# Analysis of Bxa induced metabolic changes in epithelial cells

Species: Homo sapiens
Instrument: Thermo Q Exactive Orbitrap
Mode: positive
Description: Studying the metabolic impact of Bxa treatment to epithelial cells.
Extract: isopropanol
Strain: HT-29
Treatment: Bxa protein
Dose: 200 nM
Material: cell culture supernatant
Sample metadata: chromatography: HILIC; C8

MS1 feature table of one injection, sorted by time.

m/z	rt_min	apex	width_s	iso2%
491.292	0.97	4.1e4	7	-
266.983	0.97	2.4e4	7	-
473.958	0.98	7.1e4	6	-
263.031	0.98	1.9e4	4	-
195.123	0.99	3.8e4	61	-
337.053	1.00	1.6e5	6	-
318.191	1.00	2.2e4	55	-
376.143	1.00	4.9e4	7	-
369.079	1.00	3.3e4	7	-
453.081	1.02	3.5e4	4	-
163.133	1.02	1.1e5	2	-
277.144	1.03	2.4e4	7	-
171.149	1.04	8.3e4	8	-
377.046	1.05	4.7e4	7	-
513.420	1.05	1.9e4	62	-
495.992	1.06	5.0e4	7	-
266.033	1.06	2.3e4	6	-
348.939	1.06	2.0e4	7	-
289.049	1.06	3.1e4	6	-
417.038	1.07	5.5e4	9	-
349.938	1.07	2.1e4	7	-
345.940	1.07	1.9e4	7	-
351.939	1.08	2.9e4	6	-
203.081	1.09	1.2e5	7	-
519.016	1.11	2.6e4	7	-
286.061	1.12	9.4e4	6	-
262.986	1.12	2.6e4	6	-
223.977	1.13	1.8e5	6	-
473.958	1.13	4.1e4	6	-
213.993	1.13	2.0e4	4	-
286.986	1.14	3.6e4	6	-
267.019	1.14	1.5e5	6	-
487.974	1.15	1.0e5	4	-
282.030	1.15	2.5e4	5	-
349.865	1.15	2.6e4	6	-
242.001	1.15	2.2e4	5	-
237.993	1.16	8.6e4	6	-
266.000	1.16	8.3e4	6	-
347.867	1.16	2.5e4	6	-
265.010	1.17	9.0e4	5	-
279.019	1.21	4.1e4	7	-
371.163	1.22	2.0e4	8	-
163.133	1.23	1.1e5	7	-
171.149	1.23	8.2e4	7	-
527.435	1.25	3.9e4	61	-
600.469	1.26	3.8e4	64	-
169.086	1.26	2.6e4	18	-
166.097	1.26	3.3e4	55	-
584.474	1.26	3.1e4	61	-
127.039	1.26	3.0e4	7	-
452.395	1.27	3.6e4	60	-
556.442	1.27	5.4e4	63	-
658.511	1.27	3.8e4	61	-
548.504	1.27	2.7e4	6	-
702.537	1.27	2.4e4	15	-
570.458	1.28	8.0e4	63	-
512.416	1.28	6.2e4	62	-
226.180	1.28	5.9e4	48	-
576.535	1.28	3.4e4	6	-
644.495	1.28	2.6e4	63	-
344.228	1.28	2.0e4	63	-
235.133	1.29	3.8e4	61	-
171.149	1.29	8.5e4	1	-
424.364	1.29	5.6e4	63	-
203.081	1.30	1.3e5	37	-
124.087	1.30	7.5e4	7	-
244.191	1.30	5.5e4	47	-
300.202	1.30	2.3e4	58	-
469.393	1.30	2.0e4	20	-
557.446	1.30	1.9e4	57	-
200.972	1.31	3.6e4	18	-
171.149	1.32	8.7e4	2	-
614.484	1.32	5.9e4	63	-
209.154	1.32	2.6e4	54	-
214.180	1.32	1.9e4	53	-
100.076	1.33	7.5e4	17	-
158.118	1.33	3.5e4	45	-
250.960	1.33	2.3e4	9	-
239.149	1.34	3.4e4	62	-
158.027	1.34	8.1e4	26	-
124.087	1.34	6.7e4	4	-
126.895	1.34	1.9e4	11	-
526.432	1.35	1.2e5	63	-
229.199	1.35	4.0e4	54	-
615.488	1.35	2.2e4	49	-
628.500	1.35	2.1e4	61	-
250.178	1.37	2.8e4	12	-
399.123	1.37	2.2e4	2	-
132.102	1.38	6.8e4	38	-
124.087	1.39	6.3e4	1	-
792.708	1.41	2.7e4	4	-
782.724	1.41	1.8e4	4	-
124.087	1.41	5.6e4	3	-
794.724	1.41	4.1e4	4	-
796.739	1.42	3.3e4	4	19
714.619	1.43	9.2e4	4	13
690.619	1.43	1.6e5	3	9
666.619	1.43	5.0e4	4	-
688.603	1.43	3.8e4	3	-
492.324	1.45	3.7e4	3	-
671.577	1.45	3.4e4	4	-
687.571	1.45	2.0e4	4	-
758.222	1.45	1.4e5	3	51
367.336	1.45	4.6e4	4	-
475.298	1.45	2.6e4	3	-
383.331	1.45	2.3e4	5	-
520.356	1.45	1.8e4	3	-
668.634	1.45	1.8e4	5	-
722.609	1.46	2.4e4	4	-
776.233	1.46	2.4e4	3	55
647.459	1.47	1.5e5	3	10
73.717	1.47	6.7e4	3	-
75.609	1.47	6.5e4	3	-
75.609	1.47	4.4e4	3	-
73.718	1.47	4.3e4	3	-
73.828	1.47	3.0e4	3	-
75.720	1.47	2.9e4	3	-
736.544	1.47	2.5e4	3	-
685.436	1.47	2.3e4	3	-
75.721	1.47	1.9e4	3	-
73.829	1.47	1.9e4	3	-
72.703	1.48	6.3e4	1	-
511.473	1.48	5.9e4	3	-
528.499	1.48	4.8e4	3	-
497.457	1.48	3.7e4	3	-
702.214	1.48	3.4e4	2	42
514.483	1.48	3.1e4	3	-
516.426	1.48	1.8e4	4	-
623.387	1.49	3.5e4	3	-
247.169	1.49	2.9e4	3	-
628.195	1.49	3.5e4	3	32
643.226	1.50	2.6e4	2	-
72.815	1.51	9.2e4	2	-
554.176	1.51	3.0e4	3	31
581.242	1.51	2.1e4	1	-
70.812	1.52	5.4e4	5	-
70.812	1.52	3.2e4	6	-
72.926	1.52	1.9e4	5	-
163.582	1.52	1.8e4	5	-
72.704	1.53	1.8e5	5	-
72.815	1.53	9.9e4	5	-
72.815	1.53	6.3e4	4	-
680.348	1.53	4.9e4	6	-
371.102	1.53	2.4e4	4	-
391.285	1.53	7.5e4	5	-
393.207	1.53	3.3e4	3	-
204.087	1.53	2.2e4	4	-
659.288	1.54	1.3e5	7	-
686.322	1.54	2.4e4	4	-
640.315	1.54	2.3e4	6	-
494.142	1.54	2.0e4	2	-
377.230	1.54	5.8e4	4	8
429.373	1.54	5.2e4	5	-
420.332	1.55	6.3e4	5	-
431.095	1.55	2.4e4	3	-
515.135	1.55	1.5e5	4	8
532.162	1.55	7.8e4	4	10
403.233	1.55	3.7e4	4	-
353.121	1.55	3.1e4	3	-
537.192	1.55	2.1e4	4	-
172.115	1.56	4.8e4	6	-
584.253	1.56	4.2e4	4	-
788.288	1.57	7.2e4	4	11
462.210	1.57	4.3e4	4	-
361.222	1.57	2.2e4	4	-
668.256	1.58	1.6e5	4	9
489.211	1.58	1.3e5	3	-
467.228	1.58	5.6e4	4	-
511.194	1.58	4.6e4	3	-
556.255	1.58	4.1e4	4	-
740.277	1.58	2.5e4	4	-
512.286	1.58	1.2e5	4	-
395.207	1.58	6.5e4	7	-
337.144	1.58	5.6e4	4	16
531.408	1.59	1.6e5	4	5
163.075	1.59	1.2e5	4	-
343.154	1.59	7.7e4	3	-
534.270	1.59	4.3e4	4	-
596.234	1.59	3.7e4	4	-
546.234	1.59	2.8e4	4	-
360.181	1.59	2.1e4	4	-
279.159	1.59	1.5e5	3	-
149.023	1.59	1.1e5	4	-
542.207	1.59	5.5e4	5	-
310.238	1.59	5.3e4	3	-
528.223	1.59	4.0e4	4	-
405.160	1.59	2.8e4	4	-
205.086	1.59	2.5e4	5	-
353.139	1.59	2.4e4	4	-
311.295	1.59	2.4e4	3	-
339.290	1.59	1.8e4	5	-
321.167	1.60	1.3e5	3	8
562.323	1.60	3.8e4	4	-
422.186	1.60	2.9e4	4	-
576.302	1.60	2.4e4	4	-
329.196	1.60	1.9e4	13	-
297.058	1.60	1.9e4	3	-
504.281	1.61	1.4e5	3	-
518.260	1.61	7.7e4	4	-
583.216	1.61	3.6e4	2	-
425.145	1.61	2.5e4	4	-
606.292	1.61	2.3e4	3	-
650.282	1.61	2.0e4	3	-
514.193	1.61	3.4e4	3	-
355.285	1.61	1.9e4	5	-
734.277	1.62	1.1e5	4	-
402.213	1.62	8.1e4	4	-
474.234	1.62	2.7e4	4	-
428.998	1.62	2.3e4	3	-
494.142	1.62	1.9e4	2	-
669.205	1.62	5.5e4	2	-
531.130	1.62	4.9e4	4	-
297.243	1.62	4.6e4	6	-
562.286	1.62	2.7e4	4	-
600.245	1.62	2.2e4	3	-
548.157	1.62	2.1e4	3	-
386.210	1.63	6.8e4	7	-
686.266	1.63	4.4e4	3	-
485.239	1.63	2.2e4	4	-
502.265	1.64	1.6e5	6	-
270.279	1.64	4.7e4	4	-
458.275	1.64	4.3e4	5	-
492.223	1.64	3.4e4	3	-
597.219	1.64	3.0e4	3	-
542.224	1.64	2.8e4	3	-
281.081	1.64	2.0e4	4	-
452.228	1.64	1.1e5	3	-
435.201	1.64	7.1e4	3	-
338.212	1.64	4.8e4	3	-
295.227	1.64	3.0e4	9	-
507.200	1.64	2.5e4	3	-
116.053	1.64	2.5e4	7	-
330.264	1.64	2.4e4	5	-
474.270	1.64	2.0e4	9	-
324.196	1.65	6.0e4	3	-
346.223	1.65	5.3e4	10	-
313.238	1.65	4.5e4	4	-
289.195	1.65	2.7e4	4	-
289.216	1.65	1.9e4	4	-
336.196	1.65	6.1e4	3	-
620.365	1.65	3.5e4	3	-
267.195	1.65	2.9e4	7	-
544.218	1.65	2.7e4	3	-
325.201	1.65	2.5e4	12	-
227.201	1.65	2.1e4	5	-
257.129	1.65	2.0e4	2	-
322.180	1.66	1.1e5	3	-
354.207	1.66	9.1e4	4	-
466.176	1.66	3.8e4	3	-
553.187	1.66	3.4e4	4	-
236.222	1.66	2.9e4	4	-
311.185	1.66	2.8e4	7	-
338.111	1.66	2.5e4	3	-
507.222	1.66	2.4e4	4	-
285.206	1.66	2.3e4	7	-
311.222	1.66	2.1e4	8	-
272.186	1.66	1.9e4	8	-
203.091	1.66	1.4e5	3	-
219.195	1.66	1.1e5	3	-
550.270	1.66	1.0e5	3	-
255.196	1.66	8.6e4	4	-
478.205	1.66	8.2e4	4	-
157.050	1.66	8.1e4	3	-
277.143	1.66	7.5e4	4	-
294.155	1.66	6.7e4	3	-
408.223	1.66	3.7e4	8	-
454.265	1.66	3.1e4	8	-
527.194	1.66	3.1e4	3	-
295.154	1.66	2.2e4	4	-
606.349	1.66	2.0e4	3	-
265.216	1.66	2.0e4	8	-
340.191	1.66	1.9e4	3	-
339.192	1.66	1.8e4	3	-
322.186	1.67	1.0e5	6	-
472.266	1.67	8.5e4	3	-
455.239	1.67	8.3e4	3	-
237.185	1.67	3.1e4	10	-
648.630	1.67	3.1e4	3	-
297.076	1.67	1.9e4	3	-
478.265	1.67	1.8e4	10	-
578.318	1.68	1.1e5	4	-
302.196	1.68	6.5e4	6	-
299.111	1.68	3.8e4	4	-
460.182	1.68	3.7e4	3	-
680.267	1.68	3.3e4	3	-
285.170	1.68	3.2e4	8	-
650.645	1.68	3.0e4	4	-
466.265	1.68	2.7e4	6	-
416.192	1.68	2.7e4	3	-
477.221	1.68	2.6e4	3	-
529.205	1.68	2.5e4	3	-
330.228	1.68	2.2e4	6	-
296.165	1.68	2.1e4	3	-
274.201	1.68	2.0e4	7	-
284.295	1.68	1.9e4	2	-
334.186	1.68	9.2e4	8	-
393.116	1.68	5.6e4	3	-
371.134	1.68	4.7e4	3	-
338.218	1.68	4.5e4	3	-
147.080	1.68	4.3e4	3	-
432.260	1.68	3.2e4	9	-
353.123	1.68	2.9e4	4	-
283.191	1.68	2.5e4	9	-
263.149	1.68	2.3e4	3	-
272.201	1.68	2.2e4	3	-
362.218	1.69	6.4e4	9	-
280.176	1.69	5.9e4	3	-
622.614	1.69	3.4e4	3	-
241.180	1.69	2.3e4	8	-
123.117	1.69	2.2e4	9	-
297.206	1.69	2.1e4	6	-
98.984	1.69	1.5e5	3	-
288.181	1.69	6.5e4	6	-
149.060	1.69	6.3e4	4	-
155.047	1.69	6.0e4	3	-
239.128	1.69	5.9e4	10	-
418.244	1.69	4.6e4	7	-
369.183	1.69	4.3e4	3	-
157.086	1.69	3.3e4	17	-
324.202	1.69	3.0e4	4	-
288.217	1.69	2.2e4	5	-
243.159	1.69	2.2e4	5	-
452.249	1.69	2.0e4	10	-
258.207	1.69	1.8e4	9	-
265.104	1.70	8.9e4	3	-
306.191	1.70	5.0e4	4	-
378.213	1.70	4.6e4	12	-
271.190	1.70	4.1e4	4	-
448.255	1.70	3.8e4	9	-
360.202	1.70	3.6e4	7	-
376.197	1.70	3.4e4	7	-
360.238	1.70	2.8e4	8	-
304.212	1.70	2.7e4	5	-
410.239	1.70	2.6e4	12	-
390.249	1.70	2.2e4	8	-
431.228	1.70	2.1e4	5	-
402.249	1.70	2.1e4	11	-
446.275	1.70	1.9e4	8	-
492.281	1.70	1.8e4	11	-
560.234	1.70	5.9e4	3	-
380.228	1.70	5.4e4	6	-
312.230	1.70	4.4e4	3	-
434.239	1.70	4.1e4	7	-
223.169	1.70	3.4e4	5	-
565.190	1.70	3.3e4	5	-
396.223	1.70	3.3e4	7	-
302.160	1.70	2.9e4	5	-
299.186	1.70	2.7e4	5	-
316.212	1.70	2.6e4	6	-
156.138	1.70	2.6e4	4	-
325.274	1.70	2.4e4	3	-
488.271	1.70	2.4e4	4	-
470.260	1.70	2.3e4	8	-
494.297	1.70	1.9e4	9	-
274.084	1.71	1.4e5	3	-
257.057	1.71	1.2e5	3	-
97.065	1.71	6.0e4	16	-
258.170	1.71	5.1e4	4	-
414.234	1.71	4.9e4	4	-
304.176	1.71	4.7e4	9	-
195.138	1.71	4.3e4	7	-
111.080	1.71	4.2e4	9	-
374.218	1.71	3.9e4	7	-
301.165	1.71	3.3e4	8	-
230.175	1.71	2.8e4	5	-
302.115	1.71	2.6e4	3	-
350.218	1.71	2.2e4	8	-
159.080	1.71	2.1e4	3	-
371.199	1.71	2.1e4	3	-
406.208	1.71	2.0e4	9	-
334.223	1.71	2.0e4	6	-
286.201	1.71	1.9e4	7	-
344.243	1.71	1.9e4	8	-
279.039	1.71	1.8e4	3	-
280.248	1.71	1.8e4	2	-
318.191	1.72	1.7e5	4	-
113.060	1.72	6.8e4	11	-
99.044	1.72	5.6e4	12	-
390.213	1.72	4.0e4	8	-
213.149	1.72	3.5e4	7	-
137.096	1.72	3.1e4	17	-
256.154	1.72	3.0e4	4	-
419.189	1.72	2.4e4	5	-
388.233	1.72	2.2e4	8	-
476.286	1.72	2.2e4	10	-
185.117	1.72	2.1e4	7	-
422.239	1.72	2.1e4	8	-
344.207	1.72	2.0e4	7	-
362.181	1.72	2.0e4	9	-
494.207	1.72	1.8e4	2	-
340.197	1.72	5.2e4	3	-
622.344	1.72	3.7e4	4	-
241.143	1.72	3.1e4	8	-
99.080	1.72	2.4e4	8	-
305.269	1.72	2.3e4	5	-
330.191	1.72	2.3e4	8	-
237.149	1.72	2.3e4	13	-
394.208	1.72	1.9e4	8	-
434.275	1.72	1.8e4	11	-
244.154	1.73	5.4e4	3	-
